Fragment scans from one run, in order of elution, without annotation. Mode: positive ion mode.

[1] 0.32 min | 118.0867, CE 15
115.375:88 118.087:100

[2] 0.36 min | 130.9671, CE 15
122.237:100

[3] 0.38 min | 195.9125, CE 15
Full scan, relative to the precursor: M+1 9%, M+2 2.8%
104.861:73 114.007:100 114.978:73 118.922:89 128.844:60 132.954:80 135.093:75 138.953:58 145.072:56 153.905:58 168.966:35 174.974:40 175.981:42 183.781:47

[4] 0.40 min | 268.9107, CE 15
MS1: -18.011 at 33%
132.903:65 134.016:100 136.062:33 166.934:61 182.947:41 191.865:43 198.930:63 208.907:46 210.884:43 212.069:35 212.869:37 214.104:78 228.896:43 266.820:39

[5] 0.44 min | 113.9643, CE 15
101.885:100 107.020:84

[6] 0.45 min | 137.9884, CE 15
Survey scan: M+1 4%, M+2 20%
112.080:53 119.967:43 129.739:100

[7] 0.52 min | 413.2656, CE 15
164.974:35 177.924:42 197.012:23 204.833:23 227.187:52 234.846:23 236.806:23 256.854:31 260.772:30 262.132:41 267.849:26 330.945:25 354.869:31 400.485:100

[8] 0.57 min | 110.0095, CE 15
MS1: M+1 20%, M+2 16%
100.959:100 110.007:73

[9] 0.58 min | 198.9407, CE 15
104.921:23 108.964:100 109.964:67 118.921:51 119.098:34 126.973:23 135.999:26 137.015:23 137.952:79 138.971:25 158.929:27 163.085:32 163.924:44 185.868:25

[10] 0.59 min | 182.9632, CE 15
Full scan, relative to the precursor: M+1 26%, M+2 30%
101.976:12 108.964:12 109.964:15 119.058:11 124.941:21 126.018:28 126.974:100 127.977:57 144.979:16 153.908:12 159.146:12

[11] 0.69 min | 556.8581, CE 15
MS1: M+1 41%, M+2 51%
144.906:14 164.932:17 180.905:54 196.879:100 202.888:29 212.851:50 216.017:13 218.862:29 234.836:26 320.800:21 320.809:48 336.778:16 354.792:13 360.802:30

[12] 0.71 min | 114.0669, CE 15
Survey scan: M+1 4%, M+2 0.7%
101.018:3 101.075:3 101.923:2 103.919:3 104.001:2 104.080:2 106.873:6 107.917:4 108.074:4 111.950:7 112.096:3 114.068:100

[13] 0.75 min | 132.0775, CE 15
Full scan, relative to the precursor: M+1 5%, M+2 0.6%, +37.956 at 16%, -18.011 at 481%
121.881:100 132.076:84

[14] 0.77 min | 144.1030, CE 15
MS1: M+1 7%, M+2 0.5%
102.056:2 144.103:100

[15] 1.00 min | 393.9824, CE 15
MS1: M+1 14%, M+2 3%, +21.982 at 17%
101.976:92 110.061:45 129.972:62 130.966:49 131.949:39 145.965:41 155.952:43 173.959:93 184.100:42 201.955:100 201.959:40 202.094:31 220.025:40 321.906:42

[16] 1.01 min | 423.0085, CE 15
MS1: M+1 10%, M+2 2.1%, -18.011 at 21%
122.974:18 124.991:100 125.995:12 132.988:9 136.930:17 140.987:12 150.972:15 168.983:15 175.982:12 186.990:13 186.994:13 231.080:11 251.050:9 331.995:9

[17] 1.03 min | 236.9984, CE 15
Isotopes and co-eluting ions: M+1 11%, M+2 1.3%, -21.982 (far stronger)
109.117:47 118.923:34 123.042:32 127.061:36 144.101:39 150.054:37 152.053:31 154.075:60 165.061:80 165.066:31 178.075:59 193.099:39 195.075:95 196.098:100

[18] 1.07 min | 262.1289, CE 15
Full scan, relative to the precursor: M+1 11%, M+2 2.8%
101.027:35 103.040:100 130.981:60 131.012:95 144.104:90 146.960:48 164.924:50 166.072:43 176.037:71 190.985:46 193.939:52 218.909:39 248.093:60 262.128:68

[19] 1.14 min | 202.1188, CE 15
100.076:54 113.005:41 130.066:100 131.058:37 131.974:74 134.081:70 140.050:56 146.816:41 152.989:50 154.069:41 156.068:52 164.077:41 178.086:43 194.959:52

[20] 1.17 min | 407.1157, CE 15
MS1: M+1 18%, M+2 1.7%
102.996:45 131.952:100 143.142:46 162.053:41 200.039:46 201.956:53 208.997:62 231.081:92 231.089:66 240.018:41 247.051:75 285.018:58 286.812:39 407.118:40

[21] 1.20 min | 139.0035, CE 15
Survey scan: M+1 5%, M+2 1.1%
105.103:56 108.047:100 123.998:74 139.006:59

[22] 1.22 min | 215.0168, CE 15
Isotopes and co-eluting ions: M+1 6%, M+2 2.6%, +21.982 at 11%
102.021:28 116.950:35 119.048:68 119.898:30 120.051:32 121.970:30 136.076:100 136.933:27 139.005:48 155.002:37 169.132:41 172.169:30 176.960:46 189.077:30

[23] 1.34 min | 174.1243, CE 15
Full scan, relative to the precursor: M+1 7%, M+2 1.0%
106.981:40 107.102:35 125.075:26 128.051:53 131.061:30 131.086:100 132.082:96 134.058:98 145.996:49 157.079:30 160.118:28 174.120:48 174.124:62

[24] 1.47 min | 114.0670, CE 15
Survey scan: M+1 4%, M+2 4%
100.495:26 102.719:75 114.068:100

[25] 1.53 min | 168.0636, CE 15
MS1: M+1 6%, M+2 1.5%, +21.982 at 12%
108.076:100 109.089:80 110.035:94 110.071:45 122.035:49 124.052:49 125.047:43 129.080:57 140.107:49 149.044:47 150.043:67 152.009:94 156.066:76 166.067:65

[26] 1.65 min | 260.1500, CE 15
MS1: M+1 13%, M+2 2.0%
109.031:29 113.034:24 113.072:25 115.005:17 139.118:25 144.101:36 145.091:21 190.015:33 201.073:17 245.095:23 252.936:21 255.805:18 257.010:21 260.148:100

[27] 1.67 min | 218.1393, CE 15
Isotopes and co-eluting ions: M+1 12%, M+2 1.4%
103.056:13 104.049:24 116.055:8 118.921:8 121.066:11 130.065:100 131.070:11 132.046:51 134.063:6 136.022:7 156.070:9 157.074:22 158.062:24 186.055:9

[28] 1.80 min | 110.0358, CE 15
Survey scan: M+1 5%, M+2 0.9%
110.062:100

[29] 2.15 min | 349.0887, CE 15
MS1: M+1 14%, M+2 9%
100.991:58 115.006:70 117.073:59 121.084:44 130.067:51 132.058:64 148.078:80 152.038:53 159.033:73 176.069:96 176.074:100 264.074:60 291.080:54 349.092:86

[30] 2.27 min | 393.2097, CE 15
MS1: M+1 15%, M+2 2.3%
393.210:100

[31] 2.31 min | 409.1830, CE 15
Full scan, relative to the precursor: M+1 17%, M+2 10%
349.180:12 350.186:100 351.189:34 352.194:4

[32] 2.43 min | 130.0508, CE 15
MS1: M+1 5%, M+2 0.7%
128.062:100

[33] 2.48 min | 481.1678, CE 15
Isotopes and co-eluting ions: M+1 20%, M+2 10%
423.156:5 481.167:100

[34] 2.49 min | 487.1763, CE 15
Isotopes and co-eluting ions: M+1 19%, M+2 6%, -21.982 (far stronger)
429.171:71 430.174:10 487.176:100

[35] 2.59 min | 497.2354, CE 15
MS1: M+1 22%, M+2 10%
323.217:42 437.237:16 438.237:100 439.238:44 439.252:6

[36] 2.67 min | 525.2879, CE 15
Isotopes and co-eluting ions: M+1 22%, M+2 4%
525.288:100

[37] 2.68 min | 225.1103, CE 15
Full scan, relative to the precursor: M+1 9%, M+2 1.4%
116.111:82 121.076:94 122.099:55 123.084:100 131.088:60 132.998:55 151.125:58 157.064:95 160.988:68 165.068:80 168.081:60 169.102:54 195.833:75 208.077:60

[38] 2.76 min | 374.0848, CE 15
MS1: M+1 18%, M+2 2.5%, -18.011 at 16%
102.092:60 109.101:51 110.062:75 131.051:100 147.081:45 177.027:58 197.134:48 201.047:52 217.166:57 230.099:49 290.124:43 294.173:96 295.083:98 374.082:95

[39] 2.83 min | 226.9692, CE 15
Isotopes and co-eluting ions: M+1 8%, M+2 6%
115.057:6 141.071:14 147.984:100 167.076:9 168.057:20 169.062:20 176.077:6 179.233:13 180.175:7 184.043:8 185.075:7 196.054:6 197.058:14 218.118:8

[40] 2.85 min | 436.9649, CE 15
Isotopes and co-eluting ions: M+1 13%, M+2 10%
119.050:37 121.100:39 130.069:32 131.085:30 137.061:44 147.984:28 165.022:88 219.098:42 259.098:70 260.099:100 260.104:62 262.111:32 263.090:65 263.127:48

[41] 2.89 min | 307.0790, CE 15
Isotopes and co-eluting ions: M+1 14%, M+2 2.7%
147.012:38 147.983:100 148.986:5 163.007:92 165.022:6 165.993:9 226.845:5 226.970:12

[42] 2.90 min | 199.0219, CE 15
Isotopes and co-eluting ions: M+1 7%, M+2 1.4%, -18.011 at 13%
127.040:39 128.059:72 131.046:41 132.088:44 133.131:43 136.075:62 141.070:100 142.076:63 147.012:72 151.052:40 153.067:49 154.075:59 169.068:43 173.072:49

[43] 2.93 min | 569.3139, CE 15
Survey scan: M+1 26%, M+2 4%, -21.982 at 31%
141.072:11 152.063:16 211.076:100 212.081:17 213.040:26 222.048:15 239.054:17 245.062:17 300.065:49 300.072:81 301.072:30 339.080:11 351.006:14 569.309:59

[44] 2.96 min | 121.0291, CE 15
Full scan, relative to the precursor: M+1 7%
109.111:7 121.030:100

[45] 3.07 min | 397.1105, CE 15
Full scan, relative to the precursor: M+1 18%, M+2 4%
105.072:7 140.068:5 168.073:10 169.088:6 174.073:7 177.113:6 180.071:6 182.122:8 188.063:6 195.077:18 220.139:7 221.082:18 223.095:100 279.132:5

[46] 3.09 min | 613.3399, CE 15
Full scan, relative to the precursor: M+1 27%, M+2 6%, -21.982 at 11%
613.340:100

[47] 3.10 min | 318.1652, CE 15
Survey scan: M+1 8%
109.103:56 130.064:65 137.060:81 143.084:73 149.063:62 172.081:94 188.071:59 200.118:62 215.110:68 219.135:56 233.971:76 234.014:100 258.158:60 307.872:76

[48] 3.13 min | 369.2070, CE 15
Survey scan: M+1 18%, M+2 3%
105.071:12 169.033:12 193.050:24 193.085:31 195.066:14 214.102:14 215.144:15 221.058:12 238.927:13 247.168:30 331.178:13 335.188:14 360.769:13 369.205:100

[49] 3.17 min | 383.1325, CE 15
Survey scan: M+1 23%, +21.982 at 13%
103.015:58 119.086:83 142.078:84 147.086:100 165.026:88 170.080:49 181.101:71 186.133:49 205.062:58 207.101:89 286.142:52 289.833:78 293.246:70 311.198:61

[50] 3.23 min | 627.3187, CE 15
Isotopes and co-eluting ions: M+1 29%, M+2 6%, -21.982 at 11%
121.134:2 153.079:2 189.055:4 237.806:2 274.142:3 275.145:4 276.161:3 450.175:3 500.713:2 536.745:2 569.312:22 570.324:3 622.764:2 627.320:100

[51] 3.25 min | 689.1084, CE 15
159.090:72 264.059:100 320.810:81 398.108:70 471.906:67 483.944:72 513.053:93 540.768:95 662.888:91 667.085:72 671.552:68 679.347:67 679.463:84 689.109:86

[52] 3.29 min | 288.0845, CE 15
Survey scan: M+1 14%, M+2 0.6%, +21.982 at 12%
112.991:16 117.072:18 158.002:15 162.062:18 175.098:15 183.068:15 186.078:32 187.088:62 190.019:16 207.069:28 213.102:35 214.073:23 229.098:100 243.110:22

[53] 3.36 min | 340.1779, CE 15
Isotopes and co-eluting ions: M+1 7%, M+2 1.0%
120.050:59 124.014:56 176.884:71 177.045:56 189.091:72 236.154:59 257.084:96 259.105:100 265.939:69 273.974:78 281.280:56 308.766:75 333.045:69 340.180:74

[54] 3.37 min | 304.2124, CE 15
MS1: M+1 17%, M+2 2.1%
103.038:8 125.096:16 143.085:6 144.099:11 144.103:28 145.051:10 145.105:7 159.091:9 204.126:9 205.883:6 206.923:8 209.836:7 225.170:7 304.211:100

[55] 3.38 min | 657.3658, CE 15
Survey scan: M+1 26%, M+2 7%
190.086:4 221.089:4 246.933:4 289.219:4 307.086:6 359.212:7 407.023:4 422.836:4 469.917:4 551.829:3 558.082:4 619.681:3 631.580:4 657.367:100

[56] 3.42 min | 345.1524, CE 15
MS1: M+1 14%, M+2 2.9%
103.055:2 114.874:2 128.876:2 137.099:2 149.974:3 156.173:2 165.854:2 180.103:2 210.916:2 229.141:4 242.983:2 337.680:2 343.144:2 345.153:100

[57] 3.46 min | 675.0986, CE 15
120.081:71 159.090:29 170.946:34 213.996:42 330.213:43 519.944:43 551.817:31 609.293:59 615.269:77 628.042:29 655.708:42 657.897:100 666.106:56 668.554:42

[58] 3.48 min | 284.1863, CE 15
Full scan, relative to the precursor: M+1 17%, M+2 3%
121.030:40 128.914:39 139.059:77 147.080:63 162.000:43 180.108:40 184.072:70 194.100:48 211.094:100 211.112:51 225.109:45 227.142:54 227.885:84 272.991:40

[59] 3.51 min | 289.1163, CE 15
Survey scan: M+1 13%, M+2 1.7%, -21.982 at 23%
115.054:80 116.059:16 128.159:16 132.058:29 143.048:23 160.051:31 171.046:23 173.064:13 175.077:21 188.043:15 188.050:17 203.064:14 203.071:100 204.076:22

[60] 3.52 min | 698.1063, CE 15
120.084:86 159.092:87 270.130:61 312.176:58 490.405:70 618.757:72 675.698:54 683.781:85 689.295:96 693.091:61 693.108:72 693.833:79 695.895:86 698.111:100

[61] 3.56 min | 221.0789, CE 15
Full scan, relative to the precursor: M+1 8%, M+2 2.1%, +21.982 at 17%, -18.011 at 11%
106.074:73 132.950:37 144.020:48 151.053:37 165.852:40 178.175:51 193.102:41 193.139:100 198.118:34 202.894:43 205.000:41 211.123:70 214.911:39 217.012:44

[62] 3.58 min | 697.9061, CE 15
265.041:50 369.978:88 410.159:77 428.207:86 443.309:81 465.918:52 556.257:53 601.311:57 641.353:78 653.525:55 672.490:64 675.500:50 692.155:100 692.918:68

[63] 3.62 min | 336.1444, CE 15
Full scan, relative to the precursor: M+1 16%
125.024:100 126.027:14 135.028:13 144.101:15 170.098:14 175.041:46 189.054:13 203.983:15 209.048:18 209.926:13 260.176:14 277.072:21 307.159:16 327.897:14

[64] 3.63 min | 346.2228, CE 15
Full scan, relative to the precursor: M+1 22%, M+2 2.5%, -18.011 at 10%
121.101:100 129.073:50 161.095:63 170.108:49 179.039:63 194.109:47 202.127:70 211.077:57 214.009:57 236.070:53 270.075:46 291.103:61 296.799:60 329.208:69

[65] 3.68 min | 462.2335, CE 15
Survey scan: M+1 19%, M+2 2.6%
149.134:17 150.054:22 214.095:14 236.983:15 241.105:26 247.031:14 271.120:14 286.108:18 317.017:14 324.905:34 333.681:16 380.765:14 395.123:15 462.234:100

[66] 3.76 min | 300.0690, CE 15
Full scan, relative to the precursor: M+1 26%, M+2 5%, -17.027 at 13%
119.044:31 121.103:60 137.906:43 153.070:46 162.878:30 163.114:100 173.099:31 180.081:37 191.108:75 193.066:37 221.084:94 254.061:52 287.964:31 300.067:38

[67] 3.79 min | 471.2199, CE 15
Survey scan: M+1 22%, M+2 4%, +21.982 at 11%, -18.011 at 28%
179.089:13 189.087:12 259.147:12 265.126:16 278.140:19 294.109:22 295.185:100 296.190:23 297.164:18 366.916:12 392.247:17 427.120:12 430.145:20 471.222:48

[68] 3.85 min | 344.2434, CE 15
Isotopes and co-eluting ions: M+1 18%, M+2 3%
111.046:54 117.066:76 131.087:63 143.072:63 145.102:56 164.136:48 194.029:61 204.958:77 212.041:100 215.087:67 286.079:59 288.019:96 291.118:53 316.043:70

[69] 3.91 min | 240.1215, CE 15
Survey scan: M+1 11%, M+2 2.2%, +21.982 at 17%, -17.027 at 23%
104.011:100 117.073:47 118.039:75 133.033:61 138.917:47 145.071:98 149.905:69 155.087:75 157.021:59 177.059:61 177.094:49 180.070:55 194.122:86 213.054:61

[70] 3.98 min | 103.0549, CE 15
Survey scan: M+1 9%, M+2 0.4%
103.055:100

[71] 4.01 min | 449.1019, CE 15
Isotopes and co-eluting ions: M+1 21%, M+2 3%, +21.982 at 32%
129.023:27 189.054:30 200.028:32 232.939:29 239.146:26 273.109:100 274.112:36 274.141:59 298.176:29 305.014:35 318.050:26 348.751:32 390.083:28 434.683:29

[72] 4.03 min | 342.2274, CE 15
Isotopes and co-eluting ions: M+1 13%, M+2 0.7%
109.102:56 130.079:48 145.102:46 157.103:45 160.941:65 169.089:100 181.124:59 191.110:48 208.959:48 212.043:56 288.881:52 305.172:50 330.003:46 340.015:48

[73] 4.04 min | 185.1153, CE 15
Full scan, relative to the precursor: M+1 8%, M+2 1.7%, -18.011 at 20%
103.054:53 104.050:46 116.058:44 126.152:49 128.069:37 133.881:63 141.072:33 143.049:100 168.059:35 174.220:56 180.068:51

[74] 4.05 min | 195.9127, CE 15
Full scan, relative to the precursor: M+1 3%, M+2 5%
112.974:46 120.083:37 124.896:49 132.089:34 138.966:66 152.054:100 156.068:37 156.972:41 170.071:73

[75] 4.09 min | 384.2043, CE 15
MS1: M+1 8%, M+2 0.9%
121.101:100 183.113:85 191.141:80 207.193:77 232.025:71 234.933:86 247.100:68 268.314:68 311.201:97 312.149:68 332.743:72 356.044:74 357.125:100 361.326:82

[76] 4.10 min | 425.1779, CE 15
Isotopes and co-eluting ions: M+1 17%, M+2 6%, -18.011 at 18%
128.074:63 133.104:40 146.109:27 165.055:69 249.115:67 249.149:100 251.125:39 252.127:38 261.102:33 303.097:37 334.135:28 341.106:35 360.117:32 425.179:45

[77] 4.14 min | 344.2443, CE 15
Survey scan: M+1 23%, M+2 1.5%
123.119:100 135.121:69 136.085:38 137.058:46 148.088:41 160.992:55 161.092:43 177.091:51 189.019:48 216.053:36 279.992:40 296.945:44 307.177:51 344.249:60

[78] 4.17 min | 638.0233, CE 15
112.088:44 115.086:38 133.063:38 145.063:41 183.148:41 186.090:32 214.082:64 215.085:41 232.094:67 276.170:33 486.299:43 543.323:100 613.371:85 632.357:67

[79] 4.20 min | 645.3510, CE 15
126.948:37 130.005:21 197.958:21 309.143:32 352.148:23 477.728:21 482.283:21 488.948:23 510.315:23 513.261:24 557.037:32 568.879:26 641.065:62 645.349:100

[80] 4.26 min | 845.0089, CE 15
183.152:95 445.009:58 480.057:60 481.110:53 517.797:73 546.202:98 586.870:61 593.206:52 644.569:58 728.153:73 758.010:69 792.297:100 798.427:55 828.131:68

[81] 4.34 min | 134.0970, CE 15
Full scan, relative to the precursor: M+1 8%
103.056:100 119.052:62 119.068:59 134.096:66

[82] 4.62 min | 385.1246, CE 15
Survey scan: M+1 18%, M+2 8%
121.102:55 136.075:53 153.096:58 155.069:84 176.153:60 210.034:100 213.052:73 237.107:64 252.103:55 276.869:51 283.868:62 284.322:89 284.854:80 359.095:56

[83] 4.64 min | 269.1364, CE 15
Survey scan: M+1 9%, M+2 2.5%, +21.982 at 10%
119.053:54 120.029:94 130.049:92 136.078:54 166.936:76 168.930:52 173.096:63 175.042:100 187.006:57 192.048:59 192.137:51 216.992:51 225.089:49 264.208:49

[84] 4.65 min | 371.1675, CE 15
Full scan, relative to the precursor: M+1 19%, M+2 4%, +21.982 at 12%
128.061:52 194.136:54 195.139:52 195.233:66 197.117:100 226.018:58 237.283:54 244.991:74 251.121:78 270.831:54 272.092:54 272.799:68 289.078:52 308.137:86

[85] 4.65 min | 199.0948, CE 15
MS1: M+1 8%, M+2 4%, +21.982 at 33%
105.088:45 113.967:42 115.059:49 128.057:45 133.104:100 139.952:40 154.079:55 157.063:40 157.998:57 158.072:58 171.056:58 186.144:92 188.041:53 188.049:68

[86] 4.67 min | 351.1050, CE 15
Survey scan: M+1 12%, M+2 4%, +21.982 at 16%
134.945:67 181.058:77 182.908:98 187.006:56 187.073:58 200.973:67 201.094:77 204.013:100 207.026:72 217.092:63 227.179:70 248.910:63 278.326:98 293.045:77

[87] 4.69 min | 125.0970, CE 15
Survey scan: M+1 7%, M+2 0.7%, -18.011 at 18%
101.133:70 103.924:100 113.845:64 120.135:54

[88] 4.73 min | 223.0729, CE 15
104.050:76 107.085:53 116.056:47 131.084:58 132.081:50 134.099:76 140.027:79 166.056:85 168.925:100 181.104:50 181.928:76 189.059:68 196.899:71 209.876:76

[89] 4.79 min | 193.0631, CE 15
107.048:48 115.058:31 118.922:48 135.048:33 139.040:37 152.049:38 154.064:46 155.086:37 167.089:34 178.076:43 178.081:55 179.089:32 181.048:100 189.955:79

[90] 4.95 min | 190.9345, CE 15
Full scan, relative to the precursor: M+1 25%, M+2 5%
108.060:79 112.957:69 115.054:60 120.006:36 121.066:67 131.947:38 133.105:45 145.065:62 147.079:45 151.078:45 152.904:100 161.094:43 163.114:93 173.136:52

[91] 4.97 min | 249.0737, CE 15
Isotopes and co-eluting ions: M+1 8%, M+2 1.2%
120.082:15 128.062:16 132.906:31 133.912:21 146.066:12 149.908:100 151.924:29 161.061:34 171.116:12 190.928:15 199.250:17 203.106:14 208.944:16 214.089:17

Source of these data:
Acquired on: Waters SYNAPT G2-S
